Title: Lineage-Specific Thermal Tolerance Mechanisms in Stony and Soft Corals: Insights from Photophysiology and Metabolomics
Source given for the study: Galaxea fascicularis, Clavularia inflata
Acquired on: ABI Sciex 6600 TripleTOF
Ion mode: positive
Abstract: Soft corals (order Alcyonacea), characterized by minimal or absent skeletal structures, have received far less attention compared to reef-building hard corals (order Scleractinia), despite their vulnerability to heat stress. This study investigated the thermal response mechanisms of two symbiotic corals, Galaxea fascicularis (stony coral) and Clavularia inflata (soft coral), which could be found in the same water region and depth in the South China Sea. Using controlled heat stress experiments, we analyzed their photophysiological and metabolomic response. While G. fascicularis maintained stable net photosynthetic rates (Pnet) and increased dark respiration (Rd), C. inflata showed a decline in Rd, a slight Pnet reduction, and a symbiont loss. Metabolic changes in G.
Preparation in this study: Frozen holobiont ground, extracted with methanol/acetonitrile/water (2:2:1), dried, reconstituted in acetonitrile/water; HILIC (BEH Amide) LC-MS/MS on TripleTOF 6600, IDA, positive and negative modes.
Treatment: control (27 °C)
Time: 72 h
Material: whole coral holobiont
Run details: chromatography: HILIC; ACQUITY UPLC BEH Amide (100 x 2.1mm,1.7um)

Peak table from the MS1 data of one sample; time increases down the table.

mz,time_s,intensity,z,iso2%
370.368,79,2.9e6,-,-
190.109,79,2.4e6,-,-
136.112,79,1.5e6,-,-
286.311,79,1.2e6,-,-
97.076,79,1.6e7,-,-
124.087,79,1.4e7,-,-
109.076,79,9.3e6,-,-
544.889,79,7.6e6,-,-
123.092,79,7.1e6,-,-
112.087,79,5.3e6,-,-
74.060,79,4.4e6,-,-
139.098,79,3.1e6,-,-
108.081,79,3.0e6,-,-
96.081,79,2.5e6,-,-
537.379,79,1.8e6,-,-
191.129,79,1.6e6,-,-
200.118,79,1.2e6,-,-
535.874,79,1.1e6,-,-
933.807,79,1.1e6,-,-
205.090,80,7.6e6,-,-
139.058,80,2.8e6,-,-
147.092,80,1.9e6,-,-
905.776,80,1.7e6,-,-
990.578,80,1.5e6,-,-
396.140,80,1.1e6,-,-
194.154,80,1.1e6,-,-
170.092,80,1.1e6,-,-
283.175,81,2.5e6,-,-
706.562,81,2.4e6,1,-
891.760,81,1.8e6,-,-
300.203,81,1.6e6,-,-
710.594,81,1.5e6,-,-
569.385,81,1.2e6,-,-
635.256,81,1.2e6,-,-
560.417,81,1.1e6,-,-
433.182,81,1.1e6,-,-
660.252,81,1.1e6,-,-
187.072,81,1.8e6,-,-
596.413,81,1.4e6,-,-
162.998,81,1.2e6,-,-
